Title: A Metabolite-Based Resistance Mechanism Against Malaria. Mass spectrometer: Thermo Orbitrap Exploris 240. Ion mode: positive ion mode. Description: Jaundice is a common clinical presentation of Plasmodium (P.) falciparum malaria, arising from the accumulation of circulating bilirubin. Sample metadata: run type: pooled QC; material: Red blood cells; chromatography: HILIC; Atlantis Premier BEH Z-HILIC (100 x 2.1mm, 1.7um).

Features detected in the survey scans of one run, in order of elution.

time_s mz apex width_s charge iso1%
403 113.107 3.1e5 11 - -
403 374.301 1.1e5 43 - -
403 189.987 1.1e5 8 - -
403 341.012 7.5e4 9 - -
404 146.165 5.6e5 6 - -
404 278.116 3.1e5 8 1 12
404 241.148 1.5e5 8 - -
404 212.106 1.2e5 15 - -
404 174.013 9.3e4 8 - -
405 88.075 3.1e5 6 - -
405 184.985 2.8e5 18 - -
405 168.069 2.6e5 37 - -
405 175.144 2.2e5 18 1 10
405 148.097 1.2e5 12 - -
405 176.131 7.6e4 10 - -
405 708.510 7.2e4 15 1 52
405 346.197 6.5e4 7 - -
407 118.083 7.6e4 7 - -
408 116.070 1.3e5 158 - -
408 118.090 7.9e4 4 - -
408 118.083 7.3e4 7 - -
409 76.094 3.9e5 6 - -
409 174.112 1.4e5 11 - -
409 166.086 1.1e5 15 - -
409 74.097 9.0e4 5 - -
410 202.053 3.3e5 10 1 7
411 276.155 2.3e5 16 1 13
411 118.088 1.1e5 6 - -
411 310.062 8.8e4 12 - -
411 588.211 8.2e4 17 1 34
411 733.254 8.0e4 10 1 46
411 182.117 7.9e4 12 - -
411 220.011 7.8e4 10 - -
411 167.013 6.9e4 65 - -
412 88.075 3.6e5 7 - -
412 162.112 2.7e5 6 - -
412 185.983 1.6e5 74 - -
412 104.070 9.7e4 15 - -
412 116.070 2.9e5 5 - -
412 160.093 1.3e5 4 - -
412 101.059 9.0e4 7 - -
412 160.092 8.7e4 7 - -
413 131.089 5.6e5 4 1 6
413 84.081 2.7e5 10 - -
413 90.055 1.3e5 69 - -
413 334.081 1.1e5 4 - -
413 405.155 9.8e4 3 - -
413 122.099 9.8e4 10 - -
413 263.008 8.9e4 5 - -
413 417.155 7.5e4 3 - -
414 160.101 1.5e5 12 1 17
414 230.113 1.5e5 10 1 12
414 130.090 7.6e4 3 - -
414 447.342 7.1e4 10 - -
415 244.111 5.7e5 18 - -
415 88.075 4.2e5 16 - -
415 174.050 1.4e5 7 - -
415 219.145 1.2e5 12 - -
415 200.121 1.0e5 14 - -
416 113.107 2.9e5 6 - -
416 121.087 1.7e5 4 - -
416 106.086 1.2e5 21 - -
417 204.134 3.7e5 12 - -
417 203.131 1.1e5 8 - -
417 185.128 6.6e4 5 - -
418 218.150 4.1e5 13 - -
418 100.075 8.7e4 10 - -
418 184.133 8.5e4 11 - -
418 204.103 6.2e4 12 - -
419 194.138 4.6e5 15 1 8
419 225.121 1.4e5 8 - -
419 221.092 1.2e5 12 - -
419 362.228 1.1e5 6 - -
420 123.103 5.3e5 5 - -
420 185.128 1.5e5 5 - -
420 186.112 9.3e4 8 - -
420 241.094 8.5e4 8 - -
421 294.154 8.0e4 24 - -
421 100.075 7.5e4 6 - -
422 83.060 1.9e5 20 - -
422 284.206 1.2e5 33 - -
424 175.144 3.8e5 9 - -
424 243.158 7.6e4 25 - -
424 470.811 7.1e4 11 - -
425 146.081 3.0e5 9 - -
425 494.811 1.2e5 5 1 12
425 260.993 6.8e4 10 - -
425 200.128 5.9e5 15 1 13
425 146.165 5.8e5 6 1 12
425 166.086 1.0e5 5 - -
426 74.078 4.9e5 9 - -
426 120.084 3.1e5 9 1 17
426 237.087 1.2e5 12 - -
426 731.238 1.1e5 7 1 53
426 176.008 1.1e5 7 - -
426 283.132 1.0e5 9 - -
426 196.094 1.0e5 10 - -
426 174.107 7.1e4 7 - -
427 114.066 3.0e5 57 - -
427 170.970 2.3e5 7 - -
427 64.016 2.0e5 33 - -
427 158.092 1.9e5 7 - -
427 160.034 1.8e5 7 - -
427 278.116 1.5e5 10 - -
427 167.154 1.4e5 68 - -
427 186.943 1.2e5 7 - -
427 116.075 1.0e5 8 - -
427 206.024 7.2e4 8 - -
427 225.126 6.8e4 53 - -
428 116.073 3.0e5 5 - -
428 601.318 1.3e5 7 1 35
429 116.074 9.2e4 7 - -
430 163.115 1.8e5 4 - -
431 72.081 3.2e5 7 - -
431 184.985 2.8e5 26 - -
431 100.112 1.6e5 42 - -
433 113.107 4.4e5 6 - -
433 115.123 3.1e5 21 - -
434 194.117 5.0e5 25 - -
434 170.117 3.2e5 5 1 9
434 195.122 3.1e5 16 - -
434 88.075 2.9e5 5 - -
436 115.123 3.4e5 6 - -
437 194.117 4.9e5 4 - -
437 139.123 3.2e5 82 - -
437 88.075 2.6e5 6 - -
437 188.128 2.2e5 8 - -
437 375.321 7.8e4 17 - -
437 190.143 7.7e4 7 - -
438 86.908 3.3e5 3 - -
438 72.081 3.1e5 4 - -
438 255.097 4.6e5 6 1 14
438 113.107 4.2e5 6 - -
438 184.094 3.8e5 9 1 7
438 200.068 2.2e5 9 - -
438 182.165 1.3e5 22 1 13
438 166.086 9.7e4 12 - -
439 130.159 3.3e5 11 1 13
439 157.133 7.5e4 23 - -
439 116.107 6.7e4 23 - -
440 494.811 1.1e5 6 - -
441 194.117 4.8e5 11 - -
441 184.985 2.9e5 16 - -
441 83.060 2.1e5 11 - -
441 162.107 1.9e5 9 - -
441 240.180 1.4e5 30 - -
441 217.104 8.9e4 22 - -
441 189.123 8.5e4 11 - -
441 210.196 6.7e4 26 - -
442 88.075 2.8e5 10 - -
442 64.016 2.1e5 12 - -
442 184.180 1.8e5 34 - -
442 219.097 1.5e5 5 - -
442 143.154 1.2e5 24 - -
443 215.139 3.4e5 6 1 14
443 114.091 1.2e5 36 - -
443 117.138 9.4e4 22 - -
443 165.058 6.8e4 8 - -
443 69.045 6.6e4 32 - -
444 113.107 4.0e5 4 - -
444 125.938 1.0e5 8 - -
444 241.148 9.0e4 6 - -
444 144.138 7.7e4 37 - -
444 190.979 7.1e4 61 - -
445 305.148 2.6e5 5 1 15
446 182.081 2.2e5 3 - -
446 83.060 2.0e5 19 - -
446 202.143 1.1e5 4 - -
446 241.146 7.4e4 19 - -
446 264.844 7.1e4 4 - -
447 122.924 5.0e5 3 - -
447 102.127 1.8e5 67 1 7
447 246.016 1.7e5 8 - -
447 368.219 1.7e5 10 1 21
447 189.052 1.3e5 13 - -
447 248.013 7.9e4 10 - -
447 145.170 7.0e4 21 - -
448 233.078 4.3e5 10 1 9
448 113.107 3.8e5 8 - -
448 230.151 1.7e5 5 - -
448 156.042 1.2e5 10 - -
448 70.065 9.8e4 14 - -
449 102.091 1.7e5 6 - -
449 85.028 1.0e5 4 - -
449 357.239 7.0e4 12 - -
449 246.108 6.8e4 7 - -
450 140.995 2.5e5 5 - -
450 202.143 2.1e5 7 1 15
450 284.029 1.0e5 4 - -
450 289.141 9.2e4 10 - -
450 347.182 8.2e4 11 - -
450 278.108 6.7e4 9 - -
450 351.071 6.6e4 5 - -
450 445.292 6.4e4 25 1 32
451 190.143 2.0e5 7 - -
451 321.130 1.7e5 11 - -
451 81.988 1.1e5 5 - -
451 365.156 7.3e4 16 1 22
451 401.265 6.9e4 11 1 30
452 188.101 4.3e5 8 - -
452 116.070 3.7e5 17 - -
452 165.054 1.7e5 9 1 18
452 459.307 8.0e4 25 - -
452 264.013 1.4e5 11 - -
453 257.993 5.5e5 13 1 10
453 397.813 9.9e4 5 - -
453 313.852 6.3e4 6 - -
454 530.281 1.7e5 9 1 27
454 60.304 1.1e5 4 - -
454 481.774 7.2e4 6 - -
454 568.237 7.0e4 7 1 25
455 122.921 2.2e5 5 - -
455 222.940 2.0e5 6 - -
455 260.896 1.1e5 6 - -
455 344.857 9.5e4 5 - -
455 292.833 8.1e4 12 - -
456 111.091 5.7e5 17 - -
457 192.123 4.1e5 3 1 16
457 259.991 9.0e4 11 - -
458 300.084 2.6e5 5 1 10
458 425.915 1.3e5 13 1 21
458 338.040 1.2e5 5 - -
458 206.879 1.2e5 7 - -
458 341.954 1.2e5 12 - -
458 509.876 8.0e4 12 - -
458 72.712 7.9e4 7 - -
458 290.864 6.6e4 5 - -
458 270.855 6.3e4 35 - -
459 230.078 3.3e5 6 1 9
459 104.070 2.0e5 4 - -
459 112.895 1.8e5 20 - -
459 206.880 1.4e5 9 - -
459 166.950 9.9e4 14 - -
459 354.816 6.7e4 26 - -
460 210.882 3.4e5 11 - -
460 290.838 3.0e5 11 - -
460 290.857 2.8e5 10 - -
460 182.057 1.6e5 6 - -
460 276.871 1.2e5 21 - -
460 836.594 1.1e5 8 - -
460 290.830 7.1e4 10 - -
461 878.574 5.1e5 10 1 31
461 378.804 4.0e5 9 - -
461 714.649 3.9e5 9 1 16
461 882.571 1.8e5 10 1 17
461 837.593 1.4e5 10 - -
461 60.526 1.3e5 9 - -
461 292.834 1.1e5 10 - -
461 261.144 8.3e4 5 - -
461 528.754 7.1e4 18 - -
461 448.740 6.8e4 18 - -
462 630.687 5.7e5 9 1 8
462 60.304 3.4e5 9 - -
462 798.610 2.6e5 9 1 12
462 126.920 2.2e5 13 - -
462 526.756 1.6e5 27 - -
462 838.592 1.3e5 8 1 44
462 87.044 1.2e5 7 - -
462 69.633 1.1e5 8 - -
462 532.701 7.3e4 10 - -
463 358.834 1.9e5 32 - -
463 280.818 1.7e5 20 - -
463 86.060 1.3e5 5 - -
463 72.712 9.7e4 6 - -
463 114.893 6.9e4 17 - -
463 753.632 6.8e4 10 1 50
464 290.855 3.7e5 8 - -
464 206.890 1.7e5 5 - -
464 222.196 1.1e5 4 - -
464 282.815 8.9e4 25 - -
464 444.793 7.5e4 30 - -
464 132.102 5.3e5 11 - -
465 274.873 4.2e5 33 - -
466 190.912 1.2e5 33 - -
468 116.070 3.7e5 42 - -
468 214.084 1.7e5 9 1 17
468 289.141 7.9e4 16 - -
469 277.104 5.3e5 19 1 11
469 442.795 1.8e5 32 - -
469 156.042 1.4e5 18 - -
469 610.717 1.0e5 16 - -
469 694.678 6.6e4 16 - -
470 233.078 4.4e5 20 1 10
472 494.810 1.7e5 6 - -
472 195.123 1.5e5 7 - -
472 470.811 1.1e5 3 - -
472 397.813 9.1e4 4 - -
472 202.143 8.8e4 15 1 17
472 315.156 8.0e4 21 - -
472 313.852 7.0e4 4 - -
473 266.151 8.4e4 26 - -
473 190.143 8.2e4 10 - -
473 232.810 8.0e4 4 - -
473 256.081 7.1e4 9 - -
473 129.138 7.1e4 30 - -
474 132.102 5.8e5 12 - -
474 166.086 9.9e4 45 - -
474 210.089 7.4e4 21 - -
475 147.168 1.3e5 29 - -
475 182.057 1.2e5 17 - -
477 118.086 5.8e5 11 1 8
477 194.117 5.5e5 12 - -
477 189.052 1.7e5 25 - -
478 184.180 2.1e5 31 - -
479 230.078 4.7e5 8 1 8
480 198.064 6.8e4 27 - -
481 616.175 1.0e5 32 1 39
481 258.899 1.0e5 22 - -
481 264.844 8.5e4 15 - -
482 146.117 7.1e4 32 - -
484 143.154 1.4e5 31 - -
484 196.180 1.3e5 6 - -
484 306.151 8.2e4 20 - -
484 144.138 7.6e4 31 - -
487 72.081 3.3e5 27 1 6
487 185.983 1.1e5 29 - -
487 190.979 6.2e4 29 - -
488 293.063 2.7e5 6 1 10
488 117.138 1.3e5 29 - -
488 260.106 1.2e5 12 1 15
489 263.082 4.5e5 9 1 9
489 324.077 7.6e4 9 - -
489 198.052 7.3e4 8 - -
489 166.086 9.4e4 21 1 13
490 240.180 8.9e4 20 - -
490 103.123 6.7e4 29 - -
491 186.981 1.0e5 30 - -
492 368.219 2.1e5 29 - -
492 214.084 1.6e5 7 1 11
492 97.076 8.6e4 32 - -
492 198.110 8.1e4 7 - -
492 284.206 7.7e4 22 - -
492 89.107 6.4e4 27 - -
493 184.985 2.8e5 30 - -
493 64.016 1.9e5 30 - -
493 256.175 1.1e5 29 - -
493 225.126 6.4e4 29 - -
494 72.081 3.4e5 7 - -
494 145.170 7.7e4 30 - -
495 115.123 4.3e5 30 - -
495 88.075 2.8e5 29 - -
495 100.112 1.6e5 32 1 9
495 160.097 1.4e5 19 1 14
495 156.149 9.2e4 29 - -
496 194.117 5.5e5 7 - -
496 113.107 4.6e5 38 - -
496 162.112 3.3e5 4 - -
496 130.159 3.1e5 32 - -
496 195.123 2.7e5 27 - -
496 375.321 1.9e5 4 1 26
496 182.165 1.8e5 31 - -
496 112.896 1.8e5 5 - -
496 114.091 1.6e5 32 - -
496 90.091 1.2e5 40 - -
496 228.195 1.0e5 8 - -
496 172.133 9.7e4 32 - -
496 217.104 8.9e4 16 - -
496 393.339 8.9e4 3 - -
496 157.133 8.3e4 31 - -
496 344.227 6.9e4 29 - -
496 69.045 6.9e4 32 - -
496 287.080 6.5e4 30 - -
496 438.378 6.4e4 29 - -
497 187.107 3.0e5 5 1 8
497 239.149 2.8e5 30 - -
497 262.128 2.2e5 5 1 11
497 261.144 1.3e5 11 1 15
497 168.069 1.2e5 16 - -
497 733.995 1.1e5 4 - -
497 300.201 1.0e5 30 - -
497 735.992 9.8e4 5 - -
497 188.128 9.6e4 32 - -
497 440.250 9.5e4 13 1 14
497 122.081 9.2e4 4 - -
497 731.998 8.8e4 5 - -
497 170.117 7.6e4 20 - -
497 273.138 7.2e4 7 1 21
497 280.139 6.7e4 4 - -
500 717.059 4.4e5 6 1 5
500 709.071 4.3e5 6 1 8
500 285.046 2.2e5 6 - -
500 177.043 1.2e5 6 - -
500 707.074 9.9e4 6 - -
500 336.053 7.7e4 6 - -
500 553.058 6.6e4 6 - -
500 552.059 6.5e4 6 - -
500 721.054 6.3e4 6 - -
501 338.050 1.6e5 6 - -
501 287.044 1.4e5 6 - -
501 283.049 1.3e5 6 - -
501 340.047 1.3e5 6 - -
501 179.040 1.2e5 6 - -
502 80.948 3.1e5 3 - -
503 82.945 2.8e5 3 - -
503 718.021 2.0e5 4 - -
503 716.024 1.8e5 4 - -
503 720.018 1.4e5 4 - -
503 290.002 8.5e4 4 - -
503 714.027 8.3e4 4 - -
503 722.015 8.2e4 4 - -
